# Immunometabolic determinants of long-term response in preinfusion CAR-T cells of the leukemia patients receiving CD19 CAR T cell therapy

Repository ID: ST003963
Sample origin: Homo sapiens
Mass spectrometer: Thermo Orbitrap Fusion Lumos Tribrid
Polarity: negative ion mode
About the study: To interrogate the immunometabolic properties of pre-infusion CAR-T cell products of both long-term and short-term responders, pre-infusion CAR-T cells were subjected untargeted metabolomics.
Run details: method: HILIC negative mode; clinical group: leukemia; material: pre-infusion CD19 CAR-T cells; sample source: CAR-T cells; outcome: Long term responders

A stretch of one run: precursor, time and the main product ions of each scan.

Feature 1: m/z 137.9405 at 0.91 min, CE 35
111.937|100, 137.940|30

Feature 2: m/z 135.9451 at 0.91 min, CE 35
109.942|100, 135.945|30

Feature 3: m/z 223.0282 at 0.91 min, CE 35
59.014|1, 59.967|1, 74.990|19, 93.001|10, 96.960|1, 149.009|22, 150.989|2, 151.040|1, 166.063|2, 195.139|1, 206.997|6, 223.028|100

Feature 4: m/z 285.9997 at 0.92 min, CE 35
59.014|100, 141.957|6, 201.978|12, 225.978|9

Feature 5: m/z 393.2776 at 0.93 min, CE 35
96.960|5, 123.998|100, 135.945|19, 137.940|5, 183.012|4, 311.168|37, 311.297|4, 333.279|22, 393.283|8

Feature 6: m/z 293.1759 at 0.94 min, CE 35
71.013|4, 96.960|10, 136.089|6, 177.091|5, 192.115|9, 193.159|11, 205.123|7, 220.146|46, 221.154|100, 236.105|60, 249.186|3, 293.177|15

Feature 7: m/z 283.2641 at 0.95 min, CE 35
283.137|1, 283.227|1, 283.234|1, 283.264|100, 283.301|1

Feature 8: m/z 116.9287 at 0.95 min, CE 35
99.925|100, 116.928|85

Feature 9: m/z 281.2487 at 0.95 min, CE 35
96.960|1, 281.248|100

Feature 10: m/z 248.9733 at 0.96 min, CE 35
79.957|1, 80.965|1, 96.960|1, 135.945|1, 157.834|1, 169.065|9, 205.159|2, 248.973|100

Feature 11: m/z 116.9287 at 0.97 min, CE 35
100.926|100

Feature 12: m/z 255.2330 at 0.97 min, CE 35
255.068|1, 255.200|1, 255.232|100

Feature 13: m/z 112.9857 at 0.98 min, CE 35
68.996|100, 112.985|3

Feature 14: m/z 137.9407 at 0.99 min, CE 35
108.021|16, 111.937|100, 137.940|27

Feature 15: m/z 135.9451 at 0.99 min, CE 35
109.942|100, 135.945|31

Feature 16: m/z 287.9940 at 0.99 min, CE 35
59.014|100, 60.017|11, 135.945|4, 137.940|5, 144.952|4, 204.974|8, 228.974|7

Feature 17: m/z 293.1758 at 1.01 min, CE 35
71.014|4, 136.089|9, 177.092|5, 192.115|15, 193.160|18, 205.123|6, 220.147|53, 221.154|100, 236.105|64, 249.186|9, 293.176|13

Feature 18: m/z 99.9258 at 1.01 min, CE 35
57.034|3, 59.014|100, 72.993|6, 99.925|12

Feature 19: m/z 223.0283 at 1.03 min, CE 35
59.014|4, 59.967|1, 74.957|1, 74.990|18, 81.968|1, 93.001|8, 96.960|1, 120.904|1, 123.902|1, 149.009|20, 150.988|1, 197.789|1, 206.997|8, 209.268|1, 223.028|100

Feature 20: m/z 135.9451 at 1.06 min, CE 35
109.942|100, 135.945|31

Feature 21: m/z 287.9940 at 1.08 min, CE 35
59.014|100, 60.017|12, 144.952|4, 204.974|8, 228.974|8

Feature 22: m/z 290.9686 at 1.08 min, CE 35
59.014|9, 61.988|100, 142.944|6

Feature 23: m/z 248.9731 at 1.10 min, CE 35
59.014|2, 61.988|4, 79.957|1, 85.883|1, 93.034|2, 96.109|1, 169.065|2, 248.973|100

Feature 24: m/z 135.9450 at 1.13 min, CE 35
109.942|100, 135.945|28

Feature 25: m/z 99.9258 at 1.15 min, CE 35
59.014|100, 72.993|6, 99.926|12

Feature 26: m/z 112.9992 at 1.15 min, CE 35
68.995|100

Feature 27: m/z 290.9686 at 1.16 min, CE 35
59.014|9, 61.988|100, 142.944|7

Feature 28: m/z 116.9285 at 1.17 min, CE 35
59.014|3, 100.926|100, 101.924|8

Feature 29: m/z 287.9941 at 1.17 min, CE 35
59.014|100, 60.017|13, 144.952|4, 204.974|8, 228.974|7

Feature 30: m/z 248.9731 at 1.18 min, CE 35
61.988|2, 77.870|1, 79.957|1, 80.965|1, 93.034|3, 105.038|1, 178.983|2, 248.973|100

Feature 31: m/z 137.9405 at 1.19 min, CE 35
111.937|100, 137.940|27

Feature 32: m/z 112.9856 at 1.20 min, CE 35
68.995|100, 112.985|3

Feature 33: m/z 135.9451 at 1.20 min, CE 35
109.942|100, 135.945|29

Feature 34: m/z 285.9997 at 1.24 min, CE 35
59.014|100, 141.957|6, 201.978|11, 225.978|8

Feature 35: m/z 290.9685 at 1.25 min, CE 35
59.014|11, 61.988|100, 142.944|7

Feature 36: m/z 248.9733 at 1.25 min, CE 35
61.988|1, 79.957|1, 80.965|1, 93.034|1, 184.001|1, 248.973|100

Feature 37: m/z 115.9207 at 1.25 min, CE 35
59.013|28, 65.014|4, 89.014|16, 99.925|100, 115.920|77

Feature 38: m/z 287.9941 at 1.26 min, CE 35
59.014|100, 60.017|13, 144.952|4, 203.972|3, 204.973|10, 228.974|7

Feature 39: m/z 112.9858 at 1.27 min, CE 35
68.995|100, 112.985|3

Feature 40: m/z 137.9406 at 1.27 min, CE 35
111.937|100, 137.940|28

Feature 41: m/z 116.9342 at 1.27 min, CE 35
99.925|100

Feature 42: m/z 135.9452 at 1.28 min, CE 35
109.942|100, 135.945|29

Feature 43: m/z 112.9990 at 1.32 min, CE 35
68.995|100

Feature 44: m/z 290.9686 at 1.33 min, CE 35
59.014|13, 61.988|100, 79.957|4, 142.944|5

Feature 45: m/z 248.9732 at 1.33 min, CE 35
61.988|1, 205.159|1, 248.973|100

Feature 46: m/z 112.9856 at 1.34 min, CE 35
68.995|100

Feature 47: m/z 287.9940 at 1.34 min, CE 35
59.013|100, 60.017|12, 144.952|4, 203.972|3, 204.973|9, 228.973|8

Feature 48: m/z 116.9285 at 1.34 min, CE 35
100.926|100

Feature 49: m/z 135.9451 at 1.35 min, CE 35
109.942|100, 135.945|28

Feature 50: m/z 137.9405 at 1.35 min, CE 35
111.937|100, 137.940|28

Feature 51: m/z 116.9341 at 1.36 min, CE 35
99.925|100

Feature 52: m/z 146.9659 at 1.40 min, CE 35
61.988|100

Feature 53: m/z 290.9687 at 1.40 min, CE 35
59.014|11, 61.988|100, 142.944|7

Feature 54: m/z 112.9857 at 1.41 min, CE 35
68.995|100, 112.985|3

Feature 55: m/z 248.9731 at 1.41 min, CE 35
61.988|1, 93.034|1, 135.944|1, 248.973|100

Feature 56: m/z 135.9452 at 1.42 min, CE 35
109.942|100, 135.945|28

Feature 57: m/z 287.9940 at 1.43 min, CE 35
59.014|100, 60.017|12, 144.952|4, 203.973|4, 204.973|9, 228.974|8

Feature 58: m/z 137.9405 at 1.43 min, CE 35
111.937|100, 137.940|30

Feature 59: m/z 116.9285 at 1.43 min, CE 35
100.926|100

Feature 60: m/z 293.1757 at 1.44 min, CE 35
61.988|4, 71.013|4, 136.089|5, 177.092|5, 192.115|12, 193.159|11, 205.123|4, 214.913|8, 220.146|50, 221.154|100, 232.924|11, 236.105|63, 249.185|5, 274.880|10, 293.176|9

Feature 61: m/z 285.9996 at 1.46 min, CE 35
59.014|100, 141.957|6, 201.978|15, 225.978|8

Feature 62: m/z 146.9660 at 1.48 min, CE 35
61.988|100

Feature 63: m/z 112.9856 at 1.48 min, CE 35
68.995|100, 112.985|3

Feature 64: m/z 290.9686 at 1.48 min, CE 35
59.014|11, 61.988|100, 142.944|6

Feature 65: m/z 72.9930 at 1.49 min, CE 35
68.192|14, 72.993|100

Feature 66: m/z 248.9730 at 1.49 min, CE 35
61.988|2, 82.056|1, 122.881|1, 130.038|1, 178.984|1, 205.159|1, 248.973|100

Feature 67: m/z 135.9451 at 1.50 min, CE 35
109.942|100, 135.945|28

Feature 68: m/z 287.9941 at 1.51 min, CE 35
59.014|100, 60.017|12, 144.952|4, 204.974|8, 228.974|8

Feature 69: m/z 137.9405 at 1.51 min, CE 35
108.021|3, 111.937|100, 137.940|28

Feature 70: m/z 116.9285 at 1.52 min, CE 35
100.926|100

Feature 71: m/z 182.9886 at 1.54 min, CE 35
61.988|23, 68.995|100, 112.985|79

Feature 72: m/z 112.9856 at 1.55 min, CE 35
68.995|100, 112.985|3

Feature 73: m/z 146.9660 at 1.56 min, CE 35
57.975|4, 61.988|100

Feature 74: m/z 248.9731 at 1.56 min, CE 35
59.013|1, 61.988|1, 63.941|1, 93.034|1, 179.953|1, 248.973|100
